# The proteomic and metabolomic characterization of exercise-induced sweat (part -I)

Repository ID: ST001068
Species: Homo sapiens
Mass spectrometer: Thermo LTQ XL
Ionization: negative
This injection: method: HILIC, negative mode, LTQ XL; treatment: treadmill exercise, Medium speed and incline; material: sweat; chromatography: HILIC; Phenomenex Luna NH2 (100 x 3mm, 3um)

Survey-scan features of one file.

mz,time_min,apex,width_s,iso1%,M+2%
173.013,1.32,1.2e5,4,-,-
186.821,1.32,3.7e4,2,-,-
133.015,1.33,3.5e4,2,-,-
356.983,1.35,4.8e4,2,-,-
197.973,1.35,3.5e4,2,-,-
118.002,1.36,2.2e4,1,-,-
460.998,1.37,2.6e4,2,-,-
132.031,1.37,3.6e4,1,-,-
215.033,1.39,2.7e5,6,-,-
217.030,1.39,9.0e4,5,-,-
407.989,1.40,3.7e4,2,-,-
247.042,1.40,3.5e4,7,-,-
186.793,1.42,3.5e4,1,-,-
409.986,1.42,5.0e4,8,-,-
197.974,1.42,3.9e4,2,-,-
462.989,1.44,4.8e4,5,-,-
303.980,1.45,4.9e4,6,-,-
108.920,1.45,5.0e4,11,-,-
140.976,1.45,4.7e5,10,-,-
164.013,1.45,1.6e5,5,-,-
117.020,1.45,7.2e4,7,-,-
356.983,1.45,6.1e4,7,-,-
106.923,1.45,6.0e4,4,-,-
166.009,1.45,5.3e4,6,-,-
407.989,1.45,5.2e4,4,-,-
128.978,1.46,4.4e4,5,-,-
142.973,1.46,4.5e5,11,-,-
144.971,1.46,1.4e5,10,-,-
125.947,1.46,1.4e5,10,-,-
126.981,1.46,7.8e4,9,-,-
301.983,1.46,6.2e4,8,-,-
127.944,1.46,4.7e4,5,-,-
248.980,1.46,4.6e4,5,-,-
116.004,1.46,4.1e4,6,-,-
411.984,1.46,3.7e4,3,-,-
107.994,1.47,3.3e4,3,-,-
197.974,1.48,4.6e4,3,-,-
460.995,1.48,3.4e4,2,-,-
464.986,1.48,3.2e4,2,-,-
123.950,1.48,1.2e5,10,-,-
195.977,1.48,1.0e5,6,-,-
193.980,1.48,8.1e4,8,-,-
354.986,1.48,5.7e4,9,-,-
186.805,1.51,3.6e4,2,-,-
105.020,1.51,3.0e4,1,-,-
132.031,1.51,7.3e4,7,-,-
146.046,1.51,2.5e4,1,-,-
133.015,1.51,6.1e5,4,6,-
115.004,1.52,5.1e4,3,-,-
129.039,1.52,3.8e4,4,-,-
231.032,1.52,2.9e4,1,-,-
186.045,1.52,3.3e4,2,-,-
128.036,1.53,7.0e5,9,-,-
187.042,1.55,1.4e5,8,-,-
247.041,1.56,7.3e4,6,-,-
102.957,1.56,3.6e4,4,-,-
135.030,1.57,3.4e5,16,-,-
129.039,1.58,2.1e4,1,-,-
227.104,1.62,2.4e5,4,-,-
263.081,1.62,1.3e5,4,-,-
186.819,1.63,3.3e4,1,-,-
265.078,1.63,3.8e4,4,-,-
102.957,1.65,2.9e4,2,-,-
129.056,1.69,2.9e4,2,-,-
128.960,1.69,3.1e4,4,-,-
186.802,1.72,2.6e4,2,-,-
175.025,1.76,1.2e5,4,-,-
186.806,1.76,3.6e4,4,-,-
128.961,1.78,3.5e4,2,-,-
102.957,1.82,2.1e4,1,-,-
249.038,1.84,2.8e4,3,-,-
129.056,1.90,2.9e4,2,-,-
186.788,1.90,2.6e4,2,-,-
186.811,1.92,3.2e4,1,-,-
129.057,1.95,2.7e4,1,-,-
128.960,1.96,3.3e4,3,-,-
145.015,2.00,9.4e4,3,-,-
129.057,2.05,3.3e4,4,-,-
186.800,2.06,3.0e4,1,-,-
257.070,2.07,3.4e4,3,-,-
247.043,2.11,3.7e4,2,-,-
137.011,2.11,2.3e4,2,-,-
128.960,2.14,3.0e4,3,-,-
247.041,2.15,3.8e4,3,-,-
186.830,2.17,2.2e4,2,-,-
128.036,2.19,2.8e4,3,-,-
257.069,2.20,3.2e4,3,-,-
129.056,2.20,2.6e4,5,-,-
124.008,2.21,7.5e4,4,-,-
128.036,2.26,2.6e4,5,-,-
247.041,2.26,3.7e4,5,-,-
129.056,2.27,2.5e4,1,-,-
128.960,2.27,4.2e4,4,-,-
257.070,2.31,3.8e4,7,-,-
247.042,2.34,3.5e4,6,-,-
146.046,2.36,1.7e5,3,-,-
128.960,2.37,3.4e4,4,-,-
129.056,2.40,2.4e4,2,-,-
247.041,2.41,3.1e4,2,-,-
247.041,2.48,3.6e4,3,-,-
